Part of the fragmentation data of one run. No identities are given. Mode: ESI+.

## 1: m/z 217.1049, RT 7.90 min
98.978 109
109.063 84
128.986 47
142.158 89
159.012 109
167.072 96
173.096 71
177.004 65
179.001 70
194.036 93
194.997 84
197.031 57
200.006 83
217.104 999

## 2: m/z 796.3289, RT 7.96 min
283.201 66
312.176 82
378.891 78
447.803 109
456.763 65
483.147 71
537.906 66
556.124 68
564.136 75
567.194 71
594.250 77
614.180 183
616.178 999
617.182 437
635.129 69
636.168 66
636.404 107
641.586 69
672.114 68
688.576 71
730.112 68
792.064 73

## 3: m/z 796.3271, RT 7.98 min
158.962 64
319.868 55
330.114 51
341.150 69
405.868 56
423.853 61
503.345 59
534.800 53
555.167 91
557.162 154
558.181 51
559.142 56
596.819 52
614.180 188
615.190 103
615.300 53
616.178 999
617.177 385
618.183 143
691.130 60
705.965 57
721.154 56

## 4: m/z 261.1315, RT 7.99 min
96.996 58
128.990 64
135.082 113
142.122 49
150.028 87
161.062 96
180.944 85
184.941 64
194.935 93
199.064 101
203.142 144
209.969 82
214.921 73
222.176 52
223.049 74
227.902 62
228.952 47
249.151 85
258.972 52
259.273 56
261.129 999

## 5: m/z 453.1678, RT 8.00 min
106.908 130
108.905 121
128.063 141
171.941 123
172.121 130
222.004 130
231.906 148
240.843 137
280.028 211
282.023 189
283.036 128
283.107 135
283.197 121
286.853 119
298.037 231
299.042 225
300.042 175
349.114 180
411.020 126
430.132 137
437.361 121
453.167 999

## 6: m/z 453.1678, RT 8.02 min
133.917 156
135.010 134
184.074 110
189.976 132
191.982 121
250.898 108
254.053 103
280.026 246
281.031 163
282.025 321
283.026 128
284.018 103
298.041 444
300.040 194
305.928 117
365.055 103
407.843 128
412.894 112
413.768 108
424.037 187
435.315 136
453.163 999

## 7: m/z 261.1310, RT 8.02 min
131.092 81
142.997 89
156.137 74
156.991 89
165.978 87
173.010 62
175.059 88
179.902 92
179.960 70
197.970 45
200.914 61
203.141 127
206.120 55
217.082 46
218.092 72
221.160 82
222.188 58
233.184 59
245.081 53
253.081 68
261.129 999

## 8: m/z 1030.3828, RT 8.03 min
107.966 56
437.191 52
438.235 58
614.181 94
615.182 52
616.172 999
617.182 443
618.195 115
621.188 45
621.401 53
634.472 44
645.797 42
674.672 55
741.134 56
750.204 43
772.792 41
873.948 50
880.816 46
909.125 44
936.110 56
950.265 42
964.039 41

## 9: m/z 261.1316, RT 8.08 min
135.084 70
144.926 66
146.958 45
178.910 50
186.088 81
186.922 71
196.916 67
199.899 45
203.135 140
208.984 76
217.070 86
222.182 63
233.178 91
238.115 51
244.131 35
259.172 117
259.275 63
261.130 999

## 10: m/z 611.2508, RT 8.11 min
227.145 149
241.097 131
259.276 147
311.161 153
417.936 140
428.153 135
432.211 126
450.220 124
463.169 165
476.185 203
494.173 124
496.166 167
497.348 129
498.152 187
503.894 162
555.163 999
556.176 307
557.161 697
562.964 129
569.784 126
590.583 126
611.252 528

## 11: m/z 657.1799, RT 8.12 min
557.161 277
558.163 134
559.169 35
614.182 92
615.178 32
616.176 999
617.179 441
618.180 121

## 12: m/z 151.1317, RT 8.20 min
106.064 32
107.076 36
118.064 50
120.081 130
121.045 31
132.004 60
132.079 53
134.096 414
135.104 999
136.107 135
151.131 363

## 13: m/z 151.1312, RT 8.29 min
107.072 35
120.080 120
134.096 214
135.104 999
136.108 128
151.131 156

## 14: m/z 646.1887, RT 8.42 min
323.151 37
330.219 34
335.203 37
337.104 101
345.102 35
415.199 37
452.083 48
498.166 37
500.184 42
521.191 35
539.814 35
541.147 35
574.158 43
576.698 35
582.068 43
603.179 76
626.582 34
631.159 72
632.172 55
644.008 999
644.178 45
646.180 186

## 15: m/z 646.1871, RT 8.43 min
266.157 41
308.153 38
315.006 39
332.113 52
337.109 100
399.999 41
449.227 51
465.756 43
489.991 39
491.097 40
513.351 44
522.209 43
544.153 47
545.419 41
588.650 45
603.166 79
604.169 82
624.655 43
632.157 47
644.010 999
644.186 42
646.181 99

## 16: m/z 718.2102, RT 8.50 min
558.163 95
571.174 72
573.156 214
584.165 69
599.176 194
600.172 184
614.169 71
615.159 99
617.143 84
629.164 114
630.173 71
631.161 132
632.168 322
633.162 257
656.183 85
657.197 95
658.185 999
659.190 347
660.185 202
674.183 84
675.192 73
718.203 590

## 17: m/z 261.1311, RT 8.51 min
135.114 71
144.933 71
162.076 81
187.116 87
189.873 67
196.140 75
203.141 117
203.193 108
208.860 52
213.023 61
219.104 76
221.035 48
221.980 73
222.188 81
231.061 85
232.112 44
236.946 64
238.938 48
259.161 53
259.209 57
259.285 56
261.129 999

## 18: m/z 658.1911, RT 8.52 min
113.064 75
295.102 70
300.897 70
319.184 68
324.128 81
343.221 83
371.233 67
389.214 71
452.917 79
482.337 101
513.554 81
524.891 64
556.974 101
557.030 71
557.160 233
558.161 177
558.745 74
611.174 67
616.175 999
617.178 554
618.169 211
645.473 68

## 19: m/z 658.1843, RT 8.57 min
145.024 65
233.908 63
236.034 72
359.143 75
386.006 66
401.186 63
465.047 80
468.228 65
498.143 80
543.148 82
544.773 68
557.161 564
558.163 128
559.141 68
614.172 106
615.185 105
616.175 999
616.261 89
617.180 803
618.184 204
630.548 73
656.242 65

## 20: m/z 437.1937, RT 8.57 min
147.124 115
166.990 83
174.987 89
219.072 91
226.956 99
252.002 113
278.883 77
287.129 103
287.949 101
304.068 81
312.961 155
336.874 103
355.115 95
367.164 123
383.125 111
395.914 85
396.001 127
397.099 105
404.158 125
416.205 87
417.261 121
437.193 999

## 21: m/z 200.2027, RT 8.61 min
101.952 156
130.055 163
132.051 147
136.074 202
138.071 152
139.064 160
147.073 334
148.065 219
156.079 485
157.071 137
159.074 269
163.973 204
165.084 163
168.080 882
175.004 158
176.972 152
177.083 745
179.082 175
180.107 139
186.088 999
188.119 156
200.201 646

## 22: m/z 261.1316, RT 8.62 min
130.999 62
136.037 84
139.041 96
151.036 117
168.922 81
194.997 65
201.048 88
203.140 86
209.013 103
210.053 98
219.104 65
219.166 45
221.145 55
232.085 150
238.948 110
246.113 109
259.159 84
261.131 999

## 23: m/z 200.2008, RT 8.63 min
101.950 159
120.038 154
121.050 175
129.069 163
130.016 159
130.060 197
131.065 178
147.073 175
148.063 178
150.070 533
156.079 749
159.074 305
160.126 168
165.086 290
168.079 619
177.085 999
177.194 216
186.050 175
186.089 663
186.129 180
187.001 223
200.202 934

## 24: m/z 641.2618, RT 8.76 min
108.959 361
164.035 419
196.062 367
241.131 387
248.081 528
277.071 354
283.877 342
288.047 335
309.131 354
344.172 999
358.148 361
379.220 354
386.184 664
422.935 335
430.173 496
431.189 354
448.190 380
589.938 400
602.018 516
617.142 342
629.174 451
637.132 335

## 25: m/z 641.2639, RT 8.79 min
133.084 462
146.098 588
155.094 521
182.046 672
206.054 621
269.122 487
309.117 487
311.003 478
319.896 462
327.231 437
332.091 478
332.940 504
386.177 478
412.168 999
430.178 999
431.170 521
507.066 705
524.252 437
530.248 453
540.128 563
551.071 630
629.159 495

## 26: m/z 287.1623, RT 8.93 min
120.079 97
140.134 74
145.015 65
159.117 107
168.878 91
170.109 65
177.027 97
178.857 88
209.137 62
227.082 63
227.157 92
233.102 82
244.256 78
245.118 68
246.897 63
249.921 91
252.151 84
263.992 89
269.194 75
270.188 62
285.288 61
287.161 999

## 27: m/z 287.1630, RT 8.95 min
184.084 150
185.092 185
194.003 120
206.941 110
210.174 124
211.145 141
213.124 124
217.106 129
221.933 138
233.096 106
235.930 131
240.109 106
251.175 127
252.878 115
254.952 136
259.199 148
263.905 138
269.195 150
272.243 124
285.217 98
285.285 110
287.160 999

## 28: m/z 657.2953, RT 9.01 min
228.127 99
229.099 116
281.128 294
283.142 114
287.200 137
301.149 116
312.127 124
331.170 149
337.257 157
339.168 106
350.293 137
398.031 108
404.189 112
451.107 128
498.152 101
524.749 101
557.164 238
558.165 145
586.185 132
614.162 99
616.179 999
617.175 292

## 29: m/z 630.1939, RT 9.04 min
280.878 130
326.235 128
327.231 135
351.927 132
401.011 156
460.419 115
470.104 141
471.217 117
484.534 111
498.142 141
509.516 113
526.853 161
556.185 111
557.162 261
558.157 176
559.163 115
569.216 117
571.181 211
572.191 324
595.362 159
628.182 115
630.189 999

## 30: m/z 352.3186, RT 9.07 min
95.083 96
97.990 124
106.088 124
159.005 105
197.190 156
201.159 103
204.034 116
228.967 99
230.962 96
271.928 99
279.016 107
302.934 109
309.954 107
313.182 107
315.257 133
319.224 120
323.136 126
331.185 118
333.275 99
335.298 109
350.306 111
352.317 999

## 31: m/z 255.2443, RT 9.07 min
128.986 96
130.159 388
133.064 92
139.116 119
147.115 87
151.098 115
156.138 303
157.143 108
160.988 85
161.914 163
172.908 175
173.159 117
177.022 80
195.912 106
196.146 96
198.138 99
199.140 92
236.056 83
237.093 67
242.065 90
253.052 110
255.242 999

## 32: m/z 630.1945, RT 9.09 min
177.110 38
193.158 47
313.105 41
327.148 39
352.319 50
397.000 40
483.131 45
498.147 84
499.166 37
513.171 41
514.185 38
541.133 39
557.162 426
558.161 124
559.163 84
561.779 47
571.181 256
572.181 179
591.280 39
591.924 40
628.194 190
630.192 999

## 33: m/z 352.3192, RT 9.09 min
110.977 111
164.896 135
166.048 106
173.154 123
178.051 142
184.071 118
184.136 166
194.905 118
199.890 113
200.950 104
256.923 96
258.956 142
278.083 123
283.123 142
300.939 135
307.297 156
334.300 152
339.964 108
345.882 137
349.178 161
350.305 152
352.318 999

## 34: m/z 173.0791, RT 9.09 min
112.952 144
113.953 166
123.114 124
125.959 151
130.037 121
132.002 379
134.014 88
142.065 225
150.013 235
173.079 999

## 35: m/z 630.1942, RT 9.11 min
296.036 43
366.985 43
399.224 34
417.436 36
452.523 38
468.930 33
485.148 44
492.178 38
498.148 94
499.154 49
555.169 68
556.992 33
557.160 395
558.164 163
559.164 56
569.185 47
571.180 356
572.176 200
573.181 45
583.058 37
628.193 118
630.192 999

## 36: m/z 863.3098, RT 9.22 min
190.922 77
200.031 59
242.285 285
243.287 58
244.291 51
342.301 51
377.916 51
435.972 53
437.511 69
521.100 52
522.591 73
540.002 95
596.202 64
622.030 999
622.290 70
623.026 248
640.195 52
732.410 69
732.895 52
770.553 56
776.827 56
861.508 52

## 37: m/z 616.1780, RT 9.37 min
292.125 146
311.937 87
327.213 79
336.140 84
343.219 99
347.012 77
399.745 84
449.417 104
477.994 79
479.274 79
481.224 130
498.150 96
501.872 88
514.149 90
547.932 76
557.047 119
557.163 451
558.169 156
559.172 108
573.458 77
584.332 81
616.173 999

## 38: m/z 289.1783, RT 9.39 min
115.054 71
146.992 61
153.022 72
157.098 72
162.992 94
170.917 64
185.096 71
188.152 61
189.930 52
195.183 87
204.887 71
215.011 71
219.175 106
230.998 63
249.931 75
257.817 58
271.128 54
271.236 67
286.307 87
287.237 92
287.314 61
289.176 999

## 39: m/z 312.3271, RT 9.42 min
121.096 145
177.163 134
183.114 131
186.923 82
189.045 113
217.062 174
226.861 89
228.025 113
231.906 80
248.887 59
255.219 101
265.245 84
267.916 103
268.972 157
269.090 110
271.098 103
271.154 103
278.983 82
296.228 106
298.348 66
310.305 80
312.323 999

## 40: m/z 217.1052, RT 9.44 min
94.900 95
98.978 70
101.946 42
106.088 88
135.108 74
168.992 58
173.982 34
192.043 80
192.128 70
194.139 90
205.215 125
210.925 38
217.105 999

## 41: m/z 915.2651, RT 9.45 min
123.114 48
293.248 36
294.240 999
295.244 261
295.967 34
296.248 61
297.239 35
304.982 46
541.911 40
542.857 36
599.686 38
600.335 37
615.176 33
616.168 35
622.032 58
632.179 40
637.720 33
644.007 244
645.058 57
649.494 36
657.104 34
847.030 33

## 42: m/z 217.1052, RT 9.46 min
100.010 92
156.092 86
167.111 114
173.099 80
174.955 62
174.997 56
185.126 92
185.950 58
186.917 61
196.115 36
206.154 83
210.220 65
215.099 91
217.104 999

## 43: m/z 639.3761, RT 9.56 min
124.086 145
146.088 145
165.095 181
173.073 148
191.111 150
199.120 148
225.090 157
243.097 143
265.158 174
279.818 166
279.938 152
365.136 999
377.746 166
426.845 150
447.318 157
447.832 150
472.143 150
593.969 181
596.008 171
610.037 162
616.211 155
639.380 174

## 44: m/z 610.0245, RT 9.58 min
145.015 379
243.141 437
272.151 448
301.838 379
331.200 362
337.166 362
353.684 367
355.220 408
365.135 511
366.139 540
441.261 425
451.235 367
466.490 362
562.605 385
573.378 367
580.671 999
580.806 494
585.641 373
586.836 419
607.510 373
608.020 373
610.018 988

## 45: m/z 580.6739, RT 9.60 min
147.083 576
210.108 605
225.131 653
243.119 864
265.156 778
287.143 596
298.682 778
302.104 749
336.184 586
407.224 615
450.747 682
461.244 634
489.344 634
517.676 634
544.044 586
551.678 720
551.997 999
552.312 625
554.502 692
556.278 596
578.679 596
579.000 586

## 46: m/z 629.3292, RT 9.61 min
124.083 242
144.089 256
199.131 221
221.141 252
265.141 235
265.829 263
365.131 335
482.128 228
539.172 263
557.160 539
571.182 228
572.191 225
581.003 225
595.339 252
596.014 342
600.301 225
601.976 232
610.694 266
615.310 225
625.999 232
627.315 242
629.325 999

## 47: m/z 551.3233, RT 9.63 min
145.017 169
170.088 179
188.111 182
232.126 330
242.930 203
254.142 218
271.151 197
292.163 263
298.167 176
324.203 212
331.171 176
373.811 197
515.789 188
520.977 227
521.945 215
521.963 209
522.298 197
528.600 169
531.115 215
543.005 212
549.318 391
551.316 999

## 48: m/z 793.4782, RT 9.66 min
327.221 160
365.127 155
386.906 172
438.902 177
450.211 160
458.875 155
478.904 203
566.668 157
615.305 183
616.152 198
705.977 149
737.812 163
746.884 149
749.451 215
749.955 260
750.076 172
750.449 157
750.933 149
751.454 280
756.372 149
791.890 152
793.468 999

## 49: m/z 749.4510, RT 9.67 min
124.086 183
129.054 263
146.093 175
164.008 175
333.947 139
365.135 204
371.160 145
385.123 145
445.107 170
559.998 173
583.231 170
591.571 170
630.324 173
705.421 237
705.934 178
705.985 240
706.966 214
712.841 142
720.214 142
722.545 152
747.399 175
749.443 999

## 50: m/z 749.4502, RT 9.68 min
133.087 146
159.105 112
175.105 99
194.122 101
240.131 114
267.180 110
291.231 137
386.195 112
404.282 107
406.319 108
431.169 101
507.313 110
553.789 99
564.547 119
610.241 126
704.122 107
712.359 163
712.854 137
725.361 105
747.444 110
747.874 134
749.448 999

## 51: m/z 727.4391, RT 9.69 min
102.068 168
104.109 137
179.027 127
199.126 142
335.254 135
365.101 129
365.134 306
381.134 123
388.282 213
418.234 129
467.884 137
476.173 142
538.331 137
625.029 125
664.389 156
683.407 168
691.376 148
696.764 131
700.846 125
725.409 140
725.897 133
727.433 999

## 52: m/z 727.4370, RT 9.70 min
133.084 108
177.110 82
184.070 85
204.111 85
205.144 82
243.153 113
365.132 83
366.144 94
420.251 85
460.971 86
589.559 85
590.564 227
617.370 116
624.308 82
679.769 88
684.400 95
690.357 102
715.718 86
724.439 89
724.935 152
724.974 99
727.435 999

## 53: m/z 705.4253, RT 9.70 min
184.082 35
185.072 33
243.097 45
342.210 34
365.136 999
366.138 251
367.147 49
385.170 36
394.330 37
492.944 42
563.543 35
623.199 37
644.014 67
668.347 39
702.565 52
702.910 35
702.976 39
703.034 37
703.393 38
703.646 42
703.701 38
705.420 357

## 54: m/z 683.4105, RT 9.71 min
133.080 102
168.103 124
226.957 108
241.054 118
243.147 124
341.208 642
342.211 222
344.227 116
345.239 104
365.135 887
366.133 204
394.415 151
404.302 122
575.333 147
604.350 112
626.348 102
642.050 110
644.014 135
647.320 104
659.990 108
672.896 110
683.410 999

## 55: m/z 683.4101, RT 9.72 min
144.077 58
151.010 52
172.113 78
177.102 52
215.137 52
291.230 54
341.210 242
342.209 76
344.234 49
359.230 47
365.136 184
368.141 49
372.895 53
413.773 52
493.924 48
644.003 67
654.388 55
670.435 50
680.408 56
680.470 48
680.915 52
683.408 999

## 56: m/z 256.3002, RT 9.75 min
154.132 142
160.913 64
174.903 100
194.930 84
201.170 91
214.921 101
223.168 89
225.036 94
239.142 110
241.075 78
256.299 999

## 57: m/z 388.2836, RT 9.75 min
117.035 98
198.957 80
212.109 105
220.929 91
229.923 76
242.995 78
257.073 158
263.126 121
272.930 84
285.957 80
292.084 114
294.094 98
305.162 98
306.942 100
322.971 107
325.960 85
327.249 87
331.381 84
336.381 123
341.161 103
386.288 84
388.284 999

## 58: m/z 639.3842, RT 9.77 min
133.082 82
135.075 88
142.940 80
155.099 82
177.110 86
222.158 76
243.153 75
264.280 73
337.268 100
338.946 82
339.113 73
341.207 648
342.208 113
342.873 75
356.166 92
567.871 109
617.360 73
618.047 75
636.369 77
636.871 84
637.390 94
639.378 999

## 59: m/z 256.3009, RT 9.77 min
158.930 100
161.034 75
179.009 80
185.985 105
193.153 94
212.910 86
215.853 47
222.924 84
230.113 87
237.109 94
241.122 49
252.929 105
254.139 58
256.297 999

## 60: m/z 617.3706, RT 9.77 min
178.118 70
221.145 68
232.926 71
279.818 77
307.706 81
317.166 71
327.223 130
475.995 73
477.988 72
510.294 72
511.851 72
527.511 76
540.001 153
541.614 72
554.300 73
557.163 81
558.007 75
599.347 94
614.888 105
615.000 84
615.184 96
617.367 999

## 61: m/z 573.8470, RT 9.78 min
135.004 464
167.106 464
199.128 669
200.127 441
221.139 495
255.232 511
256.151 441
298.923 495
351.953 456
404.870 433
425.859 433
496.838 566
503.845 433
508.295 433
522.632 551
542.258 464
551.319 551
570.625 472
571.639 559
572.038 456
572.167 464
573.848 999

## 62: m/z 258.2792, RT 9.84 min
99.041 153
115.967 187
127.040 442
149.042 157
164.043 157
175.003 276
175.139 200
195.122 225
235.735 179
239.157 238
256.262 166
256.300 183
258.278 999

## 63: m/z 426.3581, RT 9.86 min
121.065 99
135.002 75
136.934 77
144.105 74
180.963 98
241.137 82
243.138 102
253.952 74
264.261 93
266.927 71
288.928 90
297.105 110
319.298 94
341.238 72
355.213 102
397.250 94
405.716 90
409.263 71
413.295 93
419.162 107
423.660 91
426.354 999

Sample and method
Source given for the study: mixed oral bacterial isolates
Mass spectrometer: maXis
Material: biofilm extract
Data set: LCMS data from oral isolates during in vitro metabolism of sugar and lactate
